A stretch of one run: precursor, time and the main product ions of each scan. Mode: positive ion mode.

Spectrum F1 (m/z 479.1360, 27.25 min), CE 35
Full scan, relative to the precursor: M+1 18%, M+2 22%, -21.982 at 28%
435.260 100
417.333 2
393.217 8
231.126 1

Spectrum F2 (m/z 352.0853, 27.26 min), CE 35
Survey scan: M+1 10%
334.153 1
190.004 100
172.089 13

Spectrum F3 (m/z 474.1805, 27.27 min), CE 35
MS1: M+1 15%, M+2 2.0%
456.517 2
410.890 100
410.146 13
392.895 55
375.067 15
374.457 5
357.089 3
248.853 8
231.096 10
213.065 2

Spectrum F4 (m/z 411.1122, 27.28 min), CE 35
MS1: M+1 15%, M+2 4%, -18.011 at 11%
401.379 5
393.076 100
392.258 15
375.311 6
357.206 5
249.128 11
248.308 8
231.052 24
213.075 9
126.874 4

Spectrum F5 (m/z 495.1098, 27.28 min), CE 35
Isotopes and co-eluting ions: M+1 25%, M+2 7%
477.196 2
476.290 3
451.183 100
449.270 2
420.181 1
409.236 4
365.299 2
363.197 2
332.291 1
319.223 6

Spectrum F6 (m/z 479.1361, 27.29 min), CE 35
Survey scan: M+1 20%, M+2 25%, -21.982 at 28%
435.215 100
433.344 1
417.307 2
393.284 7
349.200 1
231.198 1

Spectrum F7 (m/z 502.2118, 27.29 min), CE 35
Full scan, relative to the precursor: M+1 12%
493.305 12
484.261 18
456.072 11
410.997 31
392.956 100
374.919 51
357.135 11
248.962 42
231.018 65
213.076 12

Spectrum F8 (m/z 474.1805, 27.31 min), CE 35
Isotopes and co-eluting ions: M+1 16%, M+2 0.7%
456.317 2
410.958 100
410.342 23
392.975 53
392.214 5
374.822 21
356.897 2
249.019 7
230.961 10
213.021 2

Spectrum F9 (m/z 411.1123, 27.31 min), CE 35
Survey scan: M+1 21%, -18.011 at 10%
393.130 100
375.113 17
365.267 3
351.366 2
338.697 3
271.319 3
249.071 7
231.094 21
213.134 5
126.960 5

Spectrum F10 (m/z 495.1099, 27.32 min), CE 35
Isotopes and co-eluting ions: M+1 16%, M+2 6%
477.178 2
476.150 4
458.231 2
451.217 100
449.211 2
440.184 1
409.249 4
363.317 1
347.102 1
319.167 4

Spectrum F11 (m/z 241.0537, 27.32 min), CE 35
223.017 100
152.958 2
135.020 6
101.020 5
83.018 2

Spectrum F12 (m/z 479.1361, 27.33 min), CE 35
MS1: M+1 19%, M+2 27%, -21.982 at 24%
460.343 1
435.267 100
433.223 1
417.215 2
393.264 9
349.193 1
231.147 1

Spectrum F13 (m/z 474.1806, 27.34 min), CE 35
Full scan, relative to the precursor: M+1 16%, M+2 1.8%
455.253 2
410.930 100
410.300 16
392.896 50
374.932 18
374.285 3
357.048 3
249.061 7
230.958 11
212.922 2

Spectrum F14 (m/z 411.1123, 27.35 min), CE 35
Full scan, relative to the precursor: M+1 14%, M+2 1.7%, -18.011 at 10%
393.004 100
392.228 12
375.039 7
357.221 4
351.191 3
258.968 2
248.986 11
231.066 24
212.926 5
127.075 3

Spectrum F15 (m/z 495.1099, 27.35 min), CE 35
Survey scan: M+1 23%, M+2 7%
477.321 3
476.210 2
458.230 3
451.151 100
449.302 2
440.291 2
409.130 4
363.250 1
319.182 4
310.115 2

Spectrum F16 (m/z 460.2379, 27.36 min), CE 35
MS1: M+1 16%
442.258 32
416.198 12
363.328 7
355.201 10
331.234 8
328.157 13
327.270 10
261.123 9
252.857 23
166.030 100

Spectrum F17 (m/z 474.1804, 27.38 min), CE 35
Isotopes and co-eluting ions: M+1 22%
456.426 2
455.362 2
410.892 100
410.162 17
393.144 45
375.044 16
374.341 4
248.883 9
230.950 10
213.080 2

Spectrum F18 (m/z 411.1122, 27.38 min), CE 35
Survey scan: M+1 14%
402.692 4
393.032 100
392.216 23
374.987 13
367.114 8
365.217 7
249.085 5
231.033 21
213.101 7
127.049 5

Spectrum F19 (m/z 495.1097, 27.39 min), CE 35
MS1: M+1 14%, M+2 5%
477.237 5
476.246 6
458.268 4
451.211 100
449.268 3
440.295 2
409.332 6
365.212 2
347.273 2
319.144 4

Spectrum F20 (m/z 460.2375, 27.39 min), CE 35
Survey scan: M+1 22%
442.195 24
416.309 18
415.182 10
355.300 20
328.319 12
318.911 10
282.707 7
261.028 16
252.728 14
166.090 100

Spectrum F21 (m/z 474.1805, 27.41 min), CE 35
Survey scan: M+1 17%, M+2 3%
456.406 3
410.978 100
410.254 20
393.078 47
392.409 11
375.081 13
374.347 4
249.063 6
230.933 9
213.049 3

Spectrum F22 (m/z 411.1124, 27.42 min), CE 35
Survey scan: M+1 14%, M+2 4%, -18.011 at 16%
402.340 6
392.993 100
392.225 12
375.148 13
364.816 4
271.162 6
262.785 7
249.260 3
230.945 22
213.104 15

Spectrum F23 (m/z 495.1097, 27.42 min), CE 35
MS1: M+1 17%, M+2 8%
477.332 4
476.448 5
451.234 100
448.994 2
431.139 2
409.243 4
365.349 3
347.209 2
319.132 4
318.350 3

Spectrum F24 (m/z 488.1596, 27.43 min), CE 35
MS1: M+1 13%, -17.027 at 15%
424.891 100
424.289 14
407.067 66
406.361 17
388.925 33
358.214 19
302.900 12
276.998 60
248.831 25
230.931 44

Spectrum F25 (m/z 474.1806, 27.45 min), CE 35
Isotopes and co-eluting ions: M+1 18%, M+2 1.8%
456.259 2
410.894 100
410.205 13
393.066 47
392.407 11
375.037 13
374.200 2
357.032 3
249.044 6
231.016 9

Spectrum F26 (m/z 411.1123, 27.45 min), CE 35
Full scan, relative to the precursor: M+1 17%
402.181 7
393.228 100
375.072 8
367.992 6
367.358 5
357.408 9
249.033 21
247.953 14
231.038 34
213.112 11

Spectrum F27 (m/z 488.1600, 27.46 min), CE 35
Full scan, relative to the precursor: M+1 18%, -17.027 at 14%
424.807 100
406.980 65
389.142 32
358.062 12
320.951 6
312.178 5
302.888 6
277.015 39
249.092 17
230.938 39

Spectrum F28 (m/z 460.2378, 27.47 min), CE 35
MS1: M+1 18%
415.065 14
342.191 14
337.152 10
330.906 11
328.324 11
313.205 16
312.210 26
252.977 15
247.137 15
166.133 100

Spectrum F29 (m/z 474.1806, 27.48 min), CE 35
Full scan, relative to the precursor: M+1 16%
456.389 3
455.349 3
410.956 100
410.273 13
393.067 53
392.338 6
375.003 16
356.328 4
248.969 9
230.922 13

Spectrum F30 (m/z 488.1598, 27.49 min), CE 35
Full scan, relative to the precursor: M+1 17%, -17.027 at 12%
424.946 100
424.169 9
407.055 72
406.213 11
389.009 43
358.132 8
302.861 13
276.896 51
249.019 20
231.134 40

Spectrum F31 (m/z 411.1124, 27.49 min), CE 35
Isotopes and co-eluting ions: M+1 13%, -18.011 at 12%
393.004 100
381.089 8
375.234 14
364.929 5
357.253 3
299.047 3
281.087 4
249.191 11
230.934 9
213.087 9

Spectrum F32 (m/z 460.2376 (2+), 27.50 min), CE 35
451.153 38
442.301 37
441.570 15
342.052 20
313.179 29
312.153 55
282.429 15
261.137 18
252.967 14
166.021 100

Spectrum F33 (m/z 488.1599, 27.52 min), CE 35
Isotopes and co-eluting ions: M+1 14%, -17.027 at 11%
424.813 100
407.092 62
406.335 14
388.977 41
358.100 8
320.868 8
303.004 10
276.856 52
249.077 20
231.010 44

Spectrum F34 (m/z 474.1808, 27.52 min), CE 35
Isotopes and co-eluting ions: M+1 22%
456.278 7
455.235 5
410.976 100
410.091 10
392.882 58
374.831 17
356.142 11
334.219 4
249.136 6
231.113 8

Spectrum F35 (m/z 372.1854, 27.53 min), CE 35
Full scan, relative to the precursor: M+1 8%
354.857 73
353.995 16
353.162 4
309.158 4
294.926 100
294.266 15
258.809 32
222.849 44
163.033 6
114.943 7

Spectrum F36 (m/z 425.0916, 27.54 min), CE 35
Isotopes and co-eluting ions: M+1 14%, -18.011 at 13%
407.274 40
406.464 18
379.712 11
378.744 39
310.282 28
277.130 11
263.056 11
262.056 12
261.059 43
213.197 100

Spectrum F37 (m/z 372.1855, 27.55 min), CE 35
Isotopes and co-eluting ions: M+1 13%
354.785 74
353.930 6
308.976 5
295.176 100
258.870 30
257.869 4
222.900 29
193.050 4
163.094 3
114.906 10

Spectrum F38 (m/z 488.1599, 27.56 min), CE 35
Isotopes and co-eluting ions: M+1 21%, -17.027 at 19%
424.999 100
424.307 15
407.036 70
406.181 10
389.035 37
303.073 10
276.958 54
260.979 6
248.829 25
230.968 42

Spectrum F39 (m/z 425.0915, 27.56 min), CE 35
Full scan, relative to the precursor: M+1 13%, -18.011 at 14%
407.161 37
406.441 10
389.208 11
379.820 11
378.934 55
310.337 19
262.047 13
261.098 42
231.001 12
213.172 100

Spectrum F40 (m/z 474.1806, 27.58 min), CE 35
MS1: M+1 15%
455.290 5
410.993 100
410.084 12
393.066 45
392.402 8
374.761 18
356.121 25
342.281 6
248.962 8
230.964 9

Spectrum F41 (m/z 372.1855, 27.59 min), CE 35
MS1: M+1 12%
354.876 51
353.952 16
294.942 100
258.913 22
258.176 5
222.919 24
193.026 4
162.950 3
133.043 3
114.992 6

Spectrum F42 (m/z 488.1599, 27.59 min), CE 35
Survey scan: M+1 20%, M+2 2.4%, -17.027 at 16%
424.868 100
424.121 8
406.955 80
389.134 33
341.188 8
302.955 13
277.101 49
260.813 6
248.877 25
230.991 48

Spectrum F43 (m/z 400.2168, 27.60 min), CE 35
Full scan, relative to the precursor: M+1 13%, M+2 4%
391.344 29
382.342 43
381.733 24
354.289 23
336.702 11
294.824 22
268.180 100
250.239 7
229.014 6
223.048 9

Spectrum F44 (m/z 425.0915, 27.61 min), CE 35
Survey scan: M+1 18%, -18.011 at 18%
407.197 30
406.464 13
389.079 8
378.675 37
310.227 18
307.129 16
305.948 8
262.137 16
261.097 22
213.216 100

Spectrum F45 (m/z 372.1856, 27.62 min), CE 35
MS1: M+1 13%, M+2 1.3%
354.809 53
354.009 8
294.981 100
258.824 31
239.986 2
222.922 26
192.860 6
162.994 4
132.913 3
115.005 7

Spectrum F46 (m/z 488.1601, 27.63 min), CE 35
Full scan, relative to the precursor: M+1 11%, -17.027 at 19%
424.960 100
424.205 14
406.980 89
406.190 9
389.036 40
341.220 10
302.912 11
276.876 63
248.955 24
231.122 43

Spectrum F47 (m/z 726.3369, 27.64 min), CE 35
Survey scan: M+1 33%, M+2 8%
708.352 100
704.271 58
690.107 28
677.308 80
655.585 32
637.778 77
609.732 78
597.295 29
570.501 39
503.440 26

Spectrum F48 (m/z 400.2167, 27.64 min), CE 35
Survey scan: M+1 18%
391.178 8
382.255 30
319.736 6
296.336 6
294.911 32
286.998 7
284.166 8
268.180 100
258.738 15
173.104 7

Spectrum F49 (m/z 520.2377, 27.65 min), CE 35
511.293 2
508.917 7
508.276 8
503.485 4
502.834 4
499.158 2
467.221 3
391.166 3
298.087 5
166.073 100

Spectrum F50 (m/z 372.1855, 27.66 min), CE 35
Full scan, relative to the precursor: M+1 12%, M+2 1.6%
354.970 55
354.335 15
353.677 5
295.114 100
258.848 29
258.085 7
223.040 23
193.049 6
162.964 4
114.992 7

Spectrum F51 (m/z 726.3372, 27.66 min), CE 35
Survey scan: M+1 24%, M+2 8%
716.858 49
708.572 38
703.738 100
685.957 22
667.565 36
661.475 18
650.524 18
597.845 14
432.044 14
387.323 13

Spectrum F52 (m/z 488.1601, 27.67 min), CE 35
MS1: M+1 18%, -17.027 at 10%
452.780 4
424.808 100
406.972 64
406.340 8
389.110 30
320.748 6
302.874 8
276.988 44
248.867 25
230.976 34

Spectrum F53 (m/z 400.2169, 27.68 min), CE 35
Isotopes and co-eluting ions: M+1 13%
391.081 4
383.293 4
382.317 19
381.361 7
340.226 3
294.836 25
284.254 4
268.201 100
173.031 4
115.034 4

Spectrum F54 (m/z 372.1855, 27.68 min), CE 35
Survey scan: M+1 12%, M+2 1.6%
328.694 14
313.328 11
296.087 28
294.944 100
287.047 20
282.981 12
258.832 25
223.024 15
210.167 12
115.149 14

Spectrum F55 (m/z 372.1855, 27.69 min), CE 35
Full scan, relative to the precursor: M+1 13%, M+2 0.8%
354.841 59
354.096 16
295.053 100
258.868 27
258.213 6
240.030 3
223.004 25
192.935 7
163.063 4
115.038 7

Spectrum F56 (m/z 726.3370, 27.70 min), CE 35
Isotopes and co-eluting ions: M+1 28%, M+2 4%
709.850 21
708.579 65
673.324 100
594.520 24
583.345 36
564.161 20
528.530 52
480.178 19
461.410 29
392.334 61

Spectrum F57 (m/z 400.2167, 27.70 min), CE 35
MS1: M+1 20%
390.960 3
381.258 3
379.982 3
354.688 4
340.340 4
294.920 20
268.136 100
258.789 8
241.003 5
136.087 3

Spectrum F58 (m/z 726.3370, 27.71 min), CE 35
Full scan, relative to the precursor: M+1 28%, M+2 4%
709.494 67
627.802 30
609.182 33
594.623 35
589.381 28
576.369 28
549.471 44
525.307 50
479.357 100
435.109 29

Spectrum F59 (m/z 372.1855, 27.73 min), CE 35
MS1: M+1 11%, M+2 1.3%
354.856 65
353.916 6
353.298 3
295.122 100
258.730 31
240.040 3
222.852 29
192.820 8
163.011 4
115.043 7

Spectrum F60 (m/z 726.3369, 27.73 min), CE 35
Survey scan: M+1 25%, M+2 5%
711.323 98
666.308 100
582.412 65
580.409 54
579.401 44
548.473 56
449.193 88
395.335 89
319.139 49
310.353 38

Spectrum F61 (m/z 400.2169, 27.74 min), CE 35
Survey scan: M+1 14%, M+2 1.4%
382.260 18
381.310 12
365.115 3
295.186 22
294.342 6
284.339 7
268.201 100
223.011 7
177.990 4
135.981 5

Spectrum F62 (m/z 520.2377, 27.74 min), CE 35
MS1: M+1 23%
508.970 2
505.381 2
503.478 5
502.597 1
501.664 6
455.932 1
391.337 1
298.157 4
295.085 1
166.083 100

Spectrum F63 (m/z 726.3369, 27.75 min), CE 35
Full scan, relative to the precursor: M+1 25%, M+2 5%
709.105 93
691.591 95
683.364 66
595.421 97
532.185 85
523.274 59
519.559 92
409.004 72
396.380 94
358.334 100

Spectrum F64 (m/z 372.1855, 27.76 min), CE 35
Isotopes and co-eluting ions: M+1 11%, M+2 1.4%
354.854 62
353.826 6
295.136 100
258.819 30
258.027 6
240.989 3
222.909 30
192.942 7
162.942 3
114.968 5

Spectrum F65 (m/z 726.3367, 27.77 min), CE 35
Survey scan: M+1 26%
708.034 91
693.252 100
682.393 53
620.380 44
597.317 89
580.129 29
546.999 58
537.062 51
507.208 56
468.075 53

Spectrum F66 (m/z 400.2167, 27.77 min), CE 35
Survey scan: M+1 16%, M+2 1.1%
387.844 4
382.436 17
380.985 8
325.694 6
295.052 43
268.122 100
259.023 15
258.042 6
223.045 14
144.981 6

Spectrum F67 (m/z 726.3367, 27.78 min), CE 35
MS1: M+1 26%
709.414 100
668.187 52
633.828 85
594.985 91
549.107 37
535.245 40
530.016 75
454.417 32
403.119 34
357.164 30

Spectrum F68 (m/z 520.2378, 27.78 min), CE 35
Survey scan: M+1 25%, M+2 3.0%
508.484 2
503.485 2
502.262 2
479.525 1
474.211 1
387.775 2
298.293 6
166.030 100

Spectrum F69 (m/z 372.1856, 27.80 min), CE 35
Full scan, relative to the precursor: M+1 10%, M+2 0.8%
354.909 59
354.025 13
295.006 100
258.885 32
241.019 2
240.072 3
222.870 30
192.794 10
162.993 4
115.006 9

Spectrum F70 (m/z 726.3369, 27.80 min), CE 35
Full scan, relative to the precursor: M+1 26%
708.275 59
682.510 44
625.790 77
612.550 64
607.980 95
593.466 57
578.288 60
576.253 64
551.281 100
538.140 64

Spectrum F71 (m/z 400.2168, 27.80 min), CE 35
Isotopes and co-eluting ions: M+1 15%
390.754 6
382.441 16
354.319 14
295.085 53
268.196 100
258.891 23
222.838 14
178.153 9
173.074 8
114.964 6

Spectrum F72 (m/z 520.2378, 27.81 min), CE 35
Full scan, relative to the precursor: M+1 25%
508.951 1
508.106 2
503.429 2
502.284 2
453.886 1
444.411 1
387.162 1
298.058 6
294.990 3
166.125 100

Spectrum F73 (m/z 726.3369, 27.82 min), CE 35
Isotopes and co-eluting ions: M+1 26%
683.152 77
681.214 42
660.944 80
627.737 77
607.979 58
555.041 100
524.047 69
519.253 64
432.139 72
250.986 72

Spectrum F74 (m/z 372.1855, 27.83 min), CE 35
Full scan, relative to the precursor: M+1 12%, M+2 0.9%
354.787 52
353.923 10
294.937 100
258.873 27
257.911 4
222.953 23
193.053 5
163.011 3
133.012 3
114.981 6

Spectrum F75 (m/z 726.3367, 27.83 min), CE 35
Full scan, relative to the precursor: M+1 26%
690.736 31
682.563 33
663.230 34
644.108 100
640.248 68
633.345 56
612.608 43
611.084 58
498.117 47
445.414 36

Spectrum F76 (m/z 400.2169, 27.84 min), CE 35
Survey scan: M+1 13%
382.378 23
381.672 38
364.956 10
295.059 100
268.114 90
267.035 9
258.807 25
257.994 17
222.868 19
163.169 10

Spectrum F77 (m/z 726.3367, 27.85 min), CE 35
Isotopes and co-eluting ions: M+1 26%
709.151 57
683.404 100
667.187 28
594.034 76
564.935 37
547.534 37
505.154 47
483.075 63
463.165 35
379.308 46

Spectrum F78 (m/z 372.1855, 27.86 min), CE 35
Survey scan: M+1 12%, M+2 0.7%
354.879 40
354.259 14
294.920 100
258.840 25
258.027 4
222.899 23
192.955 6
162.967 2
132.915 2
114.998 6

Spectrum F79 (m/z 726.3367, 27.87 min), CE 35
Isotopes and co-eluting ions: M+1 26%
708.572 55
704.665 100
681.352 31
678.438 78
649.501 57
611.322 36
610.035 85
593.343 71
416.961 29
409.279 24

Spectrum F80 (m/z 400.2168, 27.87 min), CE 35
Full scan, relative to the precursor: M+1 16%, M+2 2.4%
382.259 32
381.267 15
340.265 16
334.869 15
294.961 100
268.197 58
258.825 50
252.283 11
222.842 26
114.979 28

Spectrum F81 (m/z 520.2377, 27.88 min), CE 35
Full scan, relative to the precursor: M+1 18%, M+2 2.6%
509.011 3
503.330 2
502.559 1
501.909 3
439.475 1
343.387 1
334.145 1
298.070 6
165.985 100

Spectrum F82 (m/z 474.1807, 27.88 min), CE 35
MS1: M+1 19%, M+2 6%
456.248 3
411.021 100
410.376 29
393.108 54
392.315 11
374.847 23
356.972 4
249.036 9
230.955 10
213.080 2

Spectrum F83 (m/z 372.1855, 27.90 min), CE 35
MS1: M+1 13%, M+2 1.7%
354.839 79
354.198 12
295.187 100
258.873 42
257.788 5
239.972 3
223.007 37
193.026 9
162.942 5
114.974 9

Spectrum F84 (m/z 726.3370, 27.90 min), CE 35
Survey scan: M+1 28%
708.478 53
676.637 25
675.611 28
661.009 32
602.096 100
597.750 77
594.275 24
548.882 60
505.271 37
401.320 32

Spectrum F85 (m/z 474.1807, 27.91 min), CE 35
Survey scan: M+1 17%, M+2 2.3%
457.135 1
456.261 3
410.946 100
410.336 27
392.917 65
374.833 21
357.044 3
249.094 6
231.022 13
212.947 2

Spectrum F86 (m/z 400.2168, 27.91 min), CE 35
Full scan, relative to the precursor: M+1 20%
381.941 68
380.062 12
377.153 17
337.181 15
311.224 16
295.164 100
268.134 61
259.273 16
222.825 25
178.190 27

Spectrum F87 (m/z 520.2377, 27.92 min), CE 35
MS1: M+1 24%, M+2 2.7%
507.755 4
505.504 5
503.233 2
502.445 2
415.240 2
391.042 2
387.348 3
298.166 5
295.223 2
166.114 100

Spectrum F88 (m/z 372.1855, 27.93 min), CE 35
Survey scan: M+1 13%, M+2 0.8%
354.825 53
354.159 14
294.985 100
258.790 29
257.960 5
222.891 28
192.937 7
162.916 4
132.891 3
114.984 6

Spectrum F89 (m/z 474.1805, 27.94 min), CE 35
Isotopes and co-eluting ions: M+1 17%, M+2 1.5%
456.435 4
410.905 100
410.271 25
392.985 55
392.334 9
374.877 19
357.030 2
249.004 8
231.063 11
212.967 2

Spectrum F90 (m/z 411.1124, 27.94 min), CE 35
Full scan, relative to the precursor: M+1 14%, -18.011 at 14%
401.860 5
393.107 100
392.344 22
381.220 11
380.015 27
375.138 16
374.209 12
249.028 11
231.089 19
212.857 5

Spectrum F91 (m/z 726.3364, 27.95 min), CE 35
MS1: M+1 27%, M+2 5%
708.297 100
704.302 24
651.163 51
594.007 56
497.889 19
489.971 52
420.287 75
348.710 36
342.950 26
217.185 28

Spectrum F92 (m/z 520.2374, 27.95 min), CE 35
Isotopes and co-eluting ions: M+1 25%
508.784 2
507.740 2
503.284 2
502.042 4
475.363 2
454.707 2
391.351 2
387.412 4
298.006 8
166.110 100

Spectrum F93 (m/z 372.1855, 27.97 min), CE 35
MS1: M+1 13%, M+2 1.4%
354.835 70
295.119 100
258.885 28
258.021 4
240.004 3
222.811 30
192.977 7
162.946 3
150.050 3
114.895 7

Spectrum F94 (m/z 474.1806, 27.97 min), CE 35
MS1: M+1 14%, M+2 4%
456.337 3
410.975 100
410.340 28
393.077 58
392.441 8
374.973 18
374.357 4
248.872 9
231.040 10
213.043 3

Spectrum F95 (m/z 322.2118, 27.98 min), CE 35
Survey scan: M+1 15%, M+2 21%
305.208 100
251.112 38
234.134 43

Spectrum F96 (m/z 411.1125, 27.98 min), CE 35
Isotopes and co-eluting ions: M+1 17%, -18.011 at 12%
401.788 5
393.005 100
392.255 17
381.233 14
380.207 15
375.336 4
364.767 5
249.073 5
230.847 21
213.140 5

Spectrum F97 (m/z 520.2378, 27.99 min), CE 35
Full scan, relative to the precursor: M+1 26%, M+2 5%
508.354 3
505.528 4
503.360 5
502.437 8
478.868 3
476.276 2
473.763 4
439.701 3
298.172 9
166.081 100

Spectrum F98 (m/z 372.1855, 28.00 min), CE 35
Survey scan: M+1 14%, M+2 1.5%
354.811 60
353.721 8
294.887 100
258.904 22
258.111 7
241.041 2
240.043 3
222.911 23
162.910 4
114.910 6

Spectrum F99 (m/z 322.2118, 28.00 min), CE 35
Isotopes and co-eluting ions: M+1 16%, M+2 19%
305.206 100
251.155 39
234.117 43
176.941 1

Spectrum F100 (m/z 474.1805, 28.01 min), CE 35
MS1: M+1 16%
456.148 3
410.842 100
393.139 42
392.485 8
375.001 15
374.235 2
356.125 2
277.071 4
248.864 7
230.922 10

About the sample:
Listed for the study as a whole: Petroselinum crispum, blank sample
Instrument: LTQ-FT (Thermo Fisher Scientific)
Sample: organism: Petroselinum crispum; tissue: root; treatment: cultivation shelf grown, 34S labeled
Study: LC-MS analysis of parsley
